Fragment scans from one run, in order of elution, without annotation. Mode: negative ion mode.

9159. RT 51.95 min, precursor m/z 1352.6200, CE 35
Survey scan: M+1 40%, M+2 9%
673.438 7
791.323 6
817.528 5
835.370 15
877.562 5
881.580 6
925.478 11
949.476 11
950.491 5
967.582 20
968.433 5
1010.634 5
1025.509 11
1043.510 11
1044.528 7
1187.504 44
1188.536 14
1189.619 8
1205.533 84
1206.518 42
1247.546 36
1248.530 18
1291.495 70
1292.531 20
1309.567 100
1310.554 37
1333.530 35
1334.646 9

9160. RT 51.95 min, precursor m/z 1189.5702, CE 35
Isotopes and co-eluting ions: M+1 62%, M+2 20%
587.469 7
719.492 9
749.552 7
763.406 6
835.565 6
863.607 6
881.471 29
882.568 9
899.638 9
907.492 7
925.429 27
926.481 14
949.555 5
967.423 13
968.456 11
1009.494 19
1010.620 14
1025.530 15
1026.660 11
1043.522 44
1044.600 15
1061.514 8
1105.568 7
1129.567 81
1130.661 50
1147.512 100
1148.548 57
1172.605 6

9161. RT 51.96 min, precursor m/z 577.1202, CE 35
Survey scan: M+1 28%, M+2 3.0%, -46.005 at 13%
167.159 8
216.083 5
242.239 7
260.972 9
327.368 13
350.293 5
376.288 6
383.126 13
401.385 6
409.083 6
415.453 4
429.201 5
455.297 5
461.447 6
475.657 7
489.240 15
514.289 10
515.447 9
517.027 11
532.379 100
533.365 51
545.788 7
546.691 20
547.502 25
554.350 12
558.169 43
559.269 67
567.426 10

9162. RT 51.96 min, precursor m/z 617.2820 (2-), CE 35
461.390 13
487.393 5
564.307 10
572.365 6
573.200 25
594.270 14
598.435 16
599.390 12
1129.526 5
1189.637 100

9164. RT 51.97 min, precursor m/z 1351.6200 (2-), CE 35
749.354 4
835.618 14
877.447 6
881.569 5
925.536 12
949.377 10
967.453 16
991.293 5
1009.535 7
1025.604 12
1043.511 18
1186.972 7
1187.580 27
1189.598 7
1205.504 92
1247.497 36
1291.559 61
1309.590 100
1333.404 15

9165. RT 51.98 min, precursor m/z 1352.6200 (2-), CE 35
749.560 4
791.415 5
835.555 10
877.548 12
881.730 6
925.500 8
949.458 12
967.512 22
968.568 7
991.319 7
1009.541 10
1025.543 10
1043.435 13
1044.516 5
1187.472 32
1188.595 17
1189.622 6
1205.570 100
1206.635 33
1247.558 34
1248.545 12
1291.469 56
1292.583 28
1309.540 97
1310.590 45
1333.473 22
1334.518 6
1393.627 6

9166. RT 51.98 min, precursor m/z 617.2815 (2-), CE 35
238.070 6
282.150 5
293.222 7
389.240 6
403.288 8
461.286 100
487.370 14
500.356 5
516.531 8
529.515 6
539.328 7
545.409 7
552.408 8
553.366 5
557.313 11
564.149 6
569.386 6
572.407 25
573.363 62
580.793 9
586.427 13
594.093 18
598.342 51
599.439 66
608.130 5
1073.190 6
1129.592 11
1189.537 100

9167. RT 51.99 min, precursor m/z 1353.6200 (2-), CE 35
877.558 6
878.561 15
882.459 8
926.506 10
950.544 10
967.514 10
968.580 23
992.463 6
1026.609 12
1044.553 15
1187.982 16
1188.652 43
1189.635 13
1190.527 6
1205.752 27
1206.583 100
1207.552 23
1248.487 44
1249.544 13
1291.975 29
1292.667 59
1293.648 11
1310.064 51
1310.699 88
1311.502 39
1334.500 24
1335.438 9
1395.447 8

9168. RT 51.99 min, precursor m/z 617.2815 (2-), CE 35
461.417 7
543.360 4
564.201 6
573.275 26
594.358 28
599.276 8
1189.526 100
1190.515 33

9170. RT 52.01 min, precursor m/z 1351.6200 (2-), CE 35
673.584 5
791.546 5
835.506 9
877.714 7
925.586 9
949.547 15
967.453 17
991.458 5
1009.629 7
1025.608 12
1043.601 14
1187.641 40
1189.668 5
1205.625 100
1247.612 39
1291.590 54
1309.548 99
1333.526 21

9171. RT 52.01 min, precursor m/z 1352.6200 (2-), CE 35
835.584 8
877.424 11
881.615 8
925.414 11
949.400 10
950.447 7
967.461 25
968.550 11
991.348 6
1009.537 11
1025.432 10
1043.475 14
1044.523 9
1187.587 34
1188.617 20
1205.544 80
1206.538 40
1247.488 28
1248.471 21
1290.964 9
1291.625 40
1292.547 30
1309.524 100
1310.598 57
1333.536 23
1334.549 10
1393.529 12
1394.574 6

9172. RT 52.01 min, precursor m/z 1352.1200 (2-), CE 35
673.350 4
791.457 6
835.578 9
877.524 10
881.549 8
925.482 10
949.586 10
967.502 17
991.412 4
1009.716 8
1025.502 10
1043.490 19
1187.664 29
1189.643 6
1205.608 91
1247.458 32
1291.526 55
1292.489 5
1309.545 100
1333.506 23
1393.622 7

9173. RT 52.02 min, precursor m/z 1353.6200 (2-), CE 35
836.507 6
878.626 7
926.535 8
950.472 9
967.422 10
968.477 18
992.367 7
1026.554 9
1044.516 13
1187.661 12
1188.606 33
1190.578 6
1205.747 28
1206.571 77
1207.654 20
1248.497 30
1249.530 7
1291.641 15
1292.567 50
1293.638 15
1309.577 23
1310.578 100
1311.575 27
1333.756 8
1334.544 21
1393.446 7
1394.543 10
1395.622 6

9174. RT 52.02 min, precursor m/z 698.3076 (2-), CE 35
483.328 4
501.285 26
519.311 52
611.384 5
654.167 11
654.875 18
655.499 43
675.517 100
680.435 14
681.372 28
1292.538 5

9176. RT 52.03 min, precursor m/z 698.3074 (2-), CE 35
263.018 7
370.397 6
372.178 22
413.238 6
414.369 7
428.325 17
468.331 15
471.791 7
473.033 9
487.306 8
510.197 20
519.516 18
536.669 11
551.826 8
556.207 9
567.387 9
569.458 6
598.518 8
616.400 8
618.438 7
624.385 7
654.520 32
656.783 11
668.504 14
675.834 18
680.318 100
681.525 9
1072.712 25

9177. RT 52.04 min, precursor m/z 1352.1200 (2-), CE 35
673.594 4
791.361 5
817.376 4
835.474 8
877.505 10
881.513 5
925.406 6
949.431 9
967.612 18
991.459 6
1009.480 10
1025.510 8
1043.522 17
1187.607 39
1205.618 78
1247.469 31
1291.526 52
1309.537 100
1310.642 8
1333.534 18
1393.604 9

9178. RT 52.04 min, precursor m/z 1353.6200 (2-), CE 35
878.464 11
926.443 7
950.482 6
967.428 9
968.481 18
1026.554 9
1044.508 13
1187.507 9
1188.574 39
1189.428 15
1190.652 8
1205.781 29
1206.600 69
1207.582 17
1247.665 12
1248.626 31
1249.572 10
1291.684 19
1292.558 52
1293.584 18
1309.687 34
1310.595 100
1311.564 40
1333.519 7
1334.491 18
1335.430 6
1394.541 8
1395.526 10

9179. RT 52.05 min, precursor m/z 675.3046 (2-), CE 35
606.453 10
615.455 6
624.372 16
633.358 5
645.369 9
654.301 100
656.399 5
657.450 5
973.471 5
1231.652 9
1291.534 13

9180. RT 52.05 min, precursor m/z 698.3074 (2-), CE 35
225.252 17
267.155 21
359.280 10
372.226 30
386.432 10
387.153 12
410.720 18
424.329 10
428.355 52
438.420 10
489.381 13
500.362 11
501.352 39
512.263 17
519.453 37
549.442 28
568.123 16
569.548 15
602.597 12
612.546 17
636.294 10
654.416 41
655.465 18
664.608 10
668.506 19
675.884 100
680.532 21
681.476 17

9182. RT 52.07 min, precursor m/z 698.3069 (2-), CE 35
501.353 7
519.393 11
654.320 15
675.322 100
680.370 8

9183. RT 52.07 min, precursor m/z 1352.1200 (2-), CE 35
673.564 4
749.371 5
791.566 4
835.607 6
877.400 12
881.479 5
925.573 9
949.472 12
967.554 15
991.603 8
1009.560 6
1025.655 11
1043.507 17
1187.533 32
1205.540 90
1247.535 33
1291.516 50
1309.561 100
1310.645 6
1333.528 17
1393.633 8

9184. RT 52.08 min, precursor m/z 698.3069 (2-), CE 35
197.138 4
501.413 37
519.322 60
611.352 4
654.955 19
655.560 27
675.815 100
680.528 10
681.402 35
1292.623 5

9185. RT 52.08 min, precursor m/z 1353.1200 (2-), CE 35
877.476 8
878.478 7
949.487 8
950.395 8
967.493 10
968.538 14
991.441 7
1025.464 7
1026.519 8
1043.520 8
1044.590 8
1187.498 15
1188.579 27
1189.628 10
1190.580 7
1205.652 35
1206.561 63
1247.567 12
1248.584 34
1291.561 20
1292.604 47
1309.561 52
1310.549 100
1311.567 15
1333.468 10
1334.527 16
1393.494 13
1394.502 15

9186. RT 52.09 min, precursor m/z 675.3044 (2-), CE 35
606.438 10
615.388 5
624.455 15
645.268 14
654.278 100
1231.676 6
1291.530 14

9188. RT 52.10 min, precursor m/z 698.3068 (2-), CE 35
281.367 4
323.388 8
341.219 7
373.493 4
387.435 7
483.304 4
501.260 34
519.355 100
531.725 4
556.577 4
568.320 4
569.491 7
570.451 4
599.655 7
654.552 19
655.463 9
675.477 21
676.718 7
680.372 33
681.422 21
823.584 6

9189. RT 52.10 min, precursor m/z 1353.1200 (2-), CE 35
877.488 8
878.625 8
949.595 9
950.393 7
967.482 12
968.595 20
1010.602 8
1026.508 9
1043.516 8
1044.607 15
1187.548 18
1188.501 27
1189.436 9
1190.553 8
1205.581 44
1206.576 70
1247.527 13
1248.504 26
1291.453 25
1292.513 56
1293.656 8
1309.583 62
1310.576 100
1311.648 17
1333.640 14
1334.542 17
1393.491 15
1394.549 15

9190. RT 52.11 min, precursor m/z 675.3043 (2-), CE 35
606.447 9
615.380 6
624.337 13
645.351 11
654.341 100
1231.637 8
1291.582 17

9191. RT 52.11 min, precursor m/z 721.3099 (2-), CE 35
241.166 17
261.276 20
272.271 14
310.283 42
389.155 31
391.251 14
408.137 16
415.925 17
473.527 31
479.296 20
480.517 34
514.118 29
520.423 14
556.594 16
591.389 44
605.149 14
609.382 19
614.526 13
615.271 16
676.857 61
677.690 16
686.849 20
690.593 83
691.561 67
702.499 100
703.361 77
1077.835 16
1396.345 14

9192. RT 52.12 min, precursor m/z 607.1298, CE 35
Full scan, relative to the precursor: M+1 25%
291.126 14
296.201 9
390.251 4
391.024 4
426.276 4
435.408 5
477.528 6
490.456 6
525.925 7
562.350 22
563.323 5
576.435 100
577.550 7
588.442 52
589.477 4
597.556 32

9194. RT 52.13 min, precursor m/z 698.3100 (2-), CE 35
207.360 9
299.349 10
370.403 11
372.282 30
428.411 25
438.432 28
454.377 12
457.810 13
470.443 10
496.330 14
521.390 15
522.478 10
526.974 47
544.758 12
569.371 25
583.775 43
592.470 11
610.468 22
616.426 10
635.693 16
654.486 68
666.056 12
668.371 25
679.494 82
680.449 100
683.752 15
832.580 11
1071.590 10

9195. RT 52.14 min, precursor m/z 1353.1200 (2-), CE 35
877.671 10
949.608 8
950.541 9
967.463 12
968.530 10
1010.575 8
1026.470 11
1043.424 11
1044.543 11
1187.492 9
1188.619 38
1189.613 10
1205.641 46
1206.575 78
1207.596 10
1247.684 18
1248.515 27
1291.039 12
1291.765 16
1292.594 50
1293.546 8
1309.561 54
1310.592 100
1311.564 21
1333.480 11
1334.544 18
1393.548 14
1394.624 13

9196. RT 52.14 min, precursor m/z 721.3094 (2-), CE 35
328.139 16
369.414 8
376.926 15
409.379 13
464.288 9
474.494 14
504.350 11
506.343 17
527.032 17
535.123 9
536.522 10
559.523 11
576.150 8
588.336 9
592.435 12
605.616 9
614.449 8
632.381 40
633.421 20
648.832 13
656.508 12
677.572 51
690.569 63
691.402 42
693.381 13
702.494 56
703.337 100
1128.808 10

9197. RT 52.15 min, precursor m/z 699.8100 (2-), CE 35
196.983 9
323.351 21
341.288 16
388.356 9
429.948 4
483.389 12
501.350 45
502.426 17
519.370 100
520.354 36
586.445 7
601.553 6
611.439 6
619.242 4
637.351 11
651.016 6
655.377 59
656.479 14
669.771 5
670.565 6
676.278 35
681.410 43
682.527 30

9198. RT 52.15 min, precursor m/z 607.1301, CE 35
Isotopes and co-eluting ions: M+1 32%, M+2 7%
291.129 34
296.162 21
309.023 7
383.311 9
390.910 4
426.354 7
475.489 8
503.400 7
525.772 12
562.356 22
576.419 100
577.244 6
588.402 48
589.386 7
597.350 27
598.004 11

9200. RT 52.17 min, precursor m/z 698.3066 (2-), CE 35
285.454 5
356.535 5
372.405 18
390.305 5
414.348 5
428.397 10
452.506 7
454.527 6
471.469 10
472.413 13
484.075 5
494.260 6
511.280 5
522.631 8
536.351 6
538.530 4
550.333 4
597.194 7
623.385 9
636.456 6
649.459 5
654.310 69
668.616 7
675.126 20
676.506 4
679.477 37
680.424 100

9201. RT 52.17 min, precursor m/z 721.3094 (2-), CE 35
261.300 17
314.316 11
445.128 9
473.581 10
475.403 9
529.443 16
554.728 8
559.541 12
576.340 10
587.346 16
589.573 9
590.444 14
591.365 50
592.159 25
630.184 11
632.069 13
633.473 13
644.422 10
672.413 13
676.510 37
677.486 26
687.636 10
690.371 71
691.302 15
696.314 8
702.385 100
703.471 34
712.430 9

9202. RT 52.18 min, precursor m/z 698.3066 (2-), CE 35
257.340 17
323.164 29
341.237 60
342.499 23
355.433 20
373.254 12
388.216 24
443.324 13
454.462 18
487.450 13
501.349 45
502.240 25
519.224 48
520.305 70
569.483 24
586.423 13
593.294 12
646.185 12
655.257 46
655.899 31
656.634 14
670.327 18
676.362 55
678.465 21
681.406 40
682.424 100
690.672 11
1293.588 24

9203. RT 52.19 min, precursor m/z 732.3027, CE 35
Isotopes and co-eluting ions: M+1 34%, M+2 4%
524.238 7
713.731 9
714.333 100

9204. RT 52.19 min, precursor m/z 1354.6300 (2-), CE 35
879.464 9
951.447 9
968.536 10
969.590 14
1027.508 10
1044.525 8
1045.600 13
1188.479 10
1189.537 41
1190.570 8
1191.563 8
1206.626 32
1207.593 80
1208.614 15
1248.848 14
1249.586 32
1250.528 8
1293.017 22
1293.710 46
1294.583 16
1309.599 8
1310.802 39
1311.612 100
1312.555 32
1335.325 24
1395.644 8
1396.699 8
1976.960 72

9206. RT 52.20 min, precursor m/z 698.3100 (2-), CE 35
225.225 10
256.152 14
311.433 17
339.921 9
350.507 17
356.479 11
372.255 11
414.385 22
428.432 51
437.159 18
454.366 20
481.042 18
512.228 13
525.500 30
549.406 15
567.553 11
568.704 11
624.487 9
635.546 9
653.472 44
654.616 33
661.703 9
666.491 21
667.378 9
668.574 23
679.328 79
680.288 100
829.197 12

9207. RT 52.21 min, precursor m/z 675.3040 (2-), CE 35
606.358 5
615.308 7
624.392 9
645.424 13
654.426 100
1231.559 6
1291.600 11
1292.674 5

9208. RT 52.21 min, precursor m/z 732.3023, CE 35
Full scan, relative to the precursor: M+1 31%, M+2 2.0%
524.285 7
714.296 100

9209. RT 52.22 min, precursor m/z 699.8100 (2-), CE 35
227.930 6
323.435 38
324.462 8
341.386 56
342.410 11
372.182 8
374.184 5
443.483 12
454.391 4
483.397 10
487.467 11
501.297 25
502.321 11
519.281 100
520.325 20
529.641 5
541.380 6
586.441 18
610.882 6
611.485 6
655.454 61
656.498 25
660.558 7
669.497 7
676.295 44
681.403 63
682.333 60
690.476 8

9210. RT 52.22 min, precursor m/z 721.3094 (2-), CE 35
408.119 8
495.349 5
539.351 4
592.451 5
618.422 44
678.394 8
687.546 4
691.511 8
692.442 35
703.490 14
704.378 100
705.356 15

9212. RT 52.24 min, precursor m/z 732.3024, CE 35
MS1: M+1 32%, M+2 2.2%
524.293 7
714.289 100

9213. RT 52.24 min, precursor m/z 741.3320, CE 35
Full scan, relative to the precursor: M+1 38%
241.163 13
385.175 4
499.274 11
517.279 100
697.465 5
723.413 45

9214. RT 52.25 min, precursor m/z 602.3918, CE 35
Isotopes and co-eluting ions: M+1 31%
228.120 100
242.213 16
276.179 7
277.234 19
323.357 7
341.385 14
346.357 10
390.317 13
445.461 9
489.388 13
558.449 85
584.388 11

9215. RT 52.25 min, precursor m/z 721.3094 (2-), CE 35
261.277 5
391.237 6
408.356 6
538.480 11
557.430 5
575.357 4
592.485 8
618.355 49
691.605 25
692.523 42
703.819 32
704.494 100
705.454 9

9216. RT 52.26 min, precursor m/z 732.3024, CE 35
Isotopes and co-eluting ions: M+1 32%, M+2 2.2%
524.351 5
714.341 100
715.340 30

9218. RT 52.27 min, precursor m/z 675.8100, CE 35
606.456 9
615.402 4
624.553 14
645.281 13
654.418 100

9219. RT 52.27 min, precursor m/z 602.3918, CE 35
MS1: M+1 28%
208.156 5
228.142 99
242.193 13
276.146 10
277.251 16
341.420 15
346.418 9
390.277 20
445.462 6
454.351 7
489.322 11
558.499 100
584.288 13

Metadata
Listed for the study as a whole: food metagenome, blank sample
Mass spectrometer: LTQ-FT (Thermo Fisher Scientific)
This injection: organism: food metagenome; food: Natto
Data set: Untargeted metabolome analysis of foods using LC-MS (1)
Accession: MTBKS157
